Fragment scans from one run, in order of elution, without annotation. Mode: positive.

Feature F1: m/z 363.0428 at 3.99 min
mz:84.960; intensity:54 / mz:90.977; intensity:84 / mz:180.044; intensity:76 / mz:198.055; intensity:41 / mz:208.039; intensity:223 / mz:226.049; intensity:109 / mz:231.996; intensity:37 / mz:271.087; intensity:62 / mz:317.039; intensity:49 / mz:335.048; intensity:569 /
mz:353.059; intensity:1000 / mz:363.043; intensity:459

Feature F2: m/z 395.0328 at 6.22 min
mz:112.911; intensity:30 / mz:349.028; intensity:83 / mz:351.006; intensity:43 / mz:352.016; intensity:69 / mz:367.038; intensity:909 / mz:370.027; intensity:109 / mz:385.049; intensity:1000 / mz:395.034; intensity:40

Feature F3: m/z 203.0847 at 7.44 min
mz:142.141; intensity:38 / mz:162.007; intensity:54 / mz:186.050; intensity:77 / mz:203.086; intensity:1000

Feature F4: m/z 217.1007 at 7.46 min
mz:80.948; intensity:1000 / mz:90.977; intensity:278 / mz:93.951; intensity:40 / mz:202.078; intensity:54 / mz:217.103; intensity:400

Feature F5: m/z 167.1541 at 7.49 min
mz:84.960; intensity:1000 / mz:102.971; intensity:279 / mz:120.981; intensity:163 / mz:125.986; intensity:38 / mz:143.997; intensity:61 / mz:167.154; intensity:120

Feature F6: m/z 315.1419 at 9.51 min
mz:213.110; intensity:34 / mz:268.096; intensity:126 / mz:269.099; intensity:1000 / mz:286.107; intensity:86 / mz:287.110; intensity:684

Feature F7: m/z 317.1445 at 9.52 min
mz:269.100; intensity:216 / mz:270.103; intensity:258 / mz:271.105; intensity:1000 / mz:287.110; intensity:197 / mz:288.113; intensity:204 / mz:289.116; intensity:823

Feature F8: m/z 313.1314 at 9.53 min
mz:171.105; intensity:11 / mz:211.099; intensity:20 / mz:212.107; intensity:32 / mz:213.115; intensity:71 / mz:240.102; intensity:131 / mz:241.110; intensity:349 / mz:256.096; intensity:10 / mz:257.104; intensity:24 / mz:267.089; intensity:12 / mz:268.097; intensity:218 /
mz:269.105; intensity:18 / mz:284.092; intensity:24 / mz:285.099; intensity:192 / mz:285.135; intensity:37 / mz:286.107; intensity:171 / mz:313.131; intensity:1000

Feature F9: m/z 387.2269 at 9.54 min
mz:268.097; intensity:1000 / mz:286.107; intensity:822 / mz:314.139; intensity:137

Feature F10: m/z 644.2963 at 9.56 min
mz:268.097; intensity:1000 / mz:286.107; intensity:839 / mz:314.139; intensity:510

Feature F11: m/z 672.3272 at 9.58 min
mz:268.097; intensity:1000 / mz:286.107; intensity:863 / mz:314.139; intensity:674 / mz:547.646; intensity:37

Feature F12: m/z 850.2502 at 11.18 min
mz:91.058; intensity:928 / mz:114.074; intensity:42 / mz:149.045; intensity:166 / mz:167.056; intensity:227 / mz:223.064; intensity:231 / mz:225.043; intensity:271 / mz:227.022; intensity:62 / mz:239.095; intensity:67 / mz:268.978; intensity:192 / mz:281.050; intensity:117 /
mz:283.030; intensity:76 / mz:285.010; intensity:753 / mz:299.062; intensity:784 / mz:303.020; intensity:133 / mz:341.019; intensity:48 / mz:342.996; intensity:83 / mz:344.977; intensity:58 / mz:355.070; intensity:1000 / mz:359.028; intensity:620 / mz:371.101; intensity:174 /
mz:373.081; intensity:119 / mz:429.089; intensity:182

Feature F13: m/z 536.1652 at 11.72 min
mz:91.058; intensity:111 / mz:149.045; intensity:194 / mz:167.055; intensity:300 / mz:221.085; intensity:30 / mz:223.064; intensity:38 / mz:225.043; intensity:58 / mz:239.094; intensity:79 / mz:262.253; intensity:32 / mz:281.050; intensity:161 / mz:283.031; intensity:81 /
mz:299.062; intensity:1000 / mz:344.977; intensity:165 / mz:359.028; intensity:91 / mz:415.036; intensity:101 / mz:503.108; intensity:37

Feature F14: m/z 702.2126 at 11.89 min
mz:91.058; intensity:829 / mz:149.045; intensity:181 / mz:167.055; intensity:294 / mz:223.063; intensity:494 / mz:225.043; intensity:300 / mz:226.952; intensity:82 / mz:227.023; intensity:95 / mz:268.978; intensity:157 / mz:281.052; intensity:101 / mz:283.030; intensity:51 /
mz:285.009; intensity:611 / mz:297.082; intensity:81 / mz:299.062; intensity:757 / mz:303.020; intensity:144 / mz:341.019; intensity:80 / mz:342.997; intensity:67 / mz:355.070; intensity:1000 / mz:359.028; intensity:937 / mz:371.102; intensity:236 / mz:373.081; intensity:143 /
mz:429.088; intensity:294 / mz:445.118; intensity:76

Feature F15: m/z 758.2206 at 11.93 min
mz:91.058; intensity:370 / mz:149.045; intensity:231 / mz:167.055; intensity:344 / mz:221.084; intensity:107 / mz:225.043; intensity:199 / mz:227.023; intensity:46 / mz:239.095; intensity:249 / mz:268.978; intensity:31 / mz:281.051; intensity:146 / mz:283.030; intensity:59 /
mz:285.009; intensity:71 / mz:285.242; intensity:69 / mz:299.062; intensity:1000 / mz:324.987; intensity:36 / mz:341.018; intensity:44 / mz:344.976; intensity:151 / mz:355.070; intensity:127 / mz:359.029; intensity:389 / mz:415.037; intensity:135 / mz:429.088; intensity:105 /
mz:503.111; intensity:53

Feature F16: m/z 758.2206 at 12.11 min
mz:91.058; intensity:381 / mz:149.045; intensity:229 / mz:167.055; intensity:312 / mz:221.084; intensity:116 / mz:225.043; intensity:211 / mz:227.023; intensity:40 / mz:239.095; intensity:235 / mz:268.979; intensity:35 / mz:281.051; intensity:131 / mz:283.030; intensity:61 /
mz:285.010; intensity:107 / mz:285.242; intensity:47 / mz:299.062; intensity:1000 / mz:341.018; intensity:33 / mz:342.998; intensity:47 / mz:344.976; intensity:183 / mz:355.070; intensity:131 / mz:359.028; intensity:396 / mz:415.037; intensity:113 / mz:429.089; intensity:99 /
mz:503.106; intensity:36

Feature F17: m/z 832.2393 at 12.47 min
mz:86.995; intensity:42 / mz:91.058; intensity:612 / mz:91.953; intensity:42 / mz:149.045; intensity:204 / mz:167.055; intensity:339 / mz:221.085; intensity:224 / mz:225.043; intensity:229 / mz:239.095; intensity:521 / mz:268.978; intensity:104 / mz:281.053; intensity:114 /
mz:283.031; intensity:81 / mz:285.009; intensity:283 / mz:299.062; intensity:935 / mz:303.020; intensity:59 / mz:344.978; intensity:106 / mz:355.070; intensity:1000 / mz:359.029; intensity:263 / mz:373.080; intensity:124 / mz:377.951; intensity:44 / mz:415.035; intensity:106 /
mz:418.997; intensity:71 / mz:429.089; intensity:74

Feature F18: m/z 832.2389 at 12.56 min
mz:91.058; intensity:538 / mz:114.073; intensity:48 / mz:149.045; intensity:225 / mz:167.055; intensity:351 / mz:221.084; intensity:208 / mz:225.043; intensity:320 / mz:227.022; intensity:61 / mz:239.095; intensity:557 / mz:268.978; intensity:130 / mz:281.051; intensity:124 /
mz:283.029; intensity:56 / mz:285.009; intensity:417 / mz:299.062; intensity:884 / mz:299.095; intensity:60 / mz:303.021; intensity:76 / mz:344.977; intensity:158 / mz:355.070; intensity:1000 / mz:359.027; intensity:266 / mz:373.082; intensity:135 / mz:415.037; intensity:99 /
mz:418.994; intensity:110 / mz:429.086; intensity:84

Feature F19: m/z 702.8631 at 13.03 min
mz:90.977; intensity:396 / mz:158.964; intensity:544 / mz:226.952; intensity:1000 / mz:294.940; intensity:35 / mz:362.926; intensity:146 / mz:430.915; intensity:38

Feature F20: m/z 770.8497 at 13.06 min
mz:90.977; intensity:252 / mz:158.964; intensity:351 / mz:226.951; intensity:1000 / mz:294.939; intensity:38 / mz:362.926; intensity:252 / mz:430.914; intensity:119

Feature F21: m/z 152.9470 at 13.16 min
mz:88.005; intensity:174 / mz:88.953; intensity:255 / mz:89.002; intensity:773 / mz:98.008; intensity:400 / mz:100.015; intensity:191 / mz:101.012; intensity:128 / mz:102.022; intensity:132 / mz:102.949; intensity:99 / mz:107.001; intensity:85 / mz:111.969; intensity:1000 /
mz:112.018; intensity:86 / mz:115.965; intensity:79 / mz:117.960; intensity:464 / mz:118.968; intensity:56 / mz:125.965; intensity:74 / mz:129.957; intensity:54 / mz:129.979; intensity:358 / mz:130.017; intensity:166 / mz:133.975; intensity:71 / mz:135.970; intensity:250 /
mz:140.976; intensity:131 / mz:147.967; intensity:112

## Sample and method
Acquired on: Q Exactive
Preparation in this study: Seawater (400 mL) solid phase extraction on PPL cartridges, eluted with 100% methanol; reverse phase C18 LC-MS/MS on Q Exactive.
This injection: run type: pooled QC; method: C18 reverse phase, Q Exactive
Title: DOM samples from Aruba 2019
MassIVE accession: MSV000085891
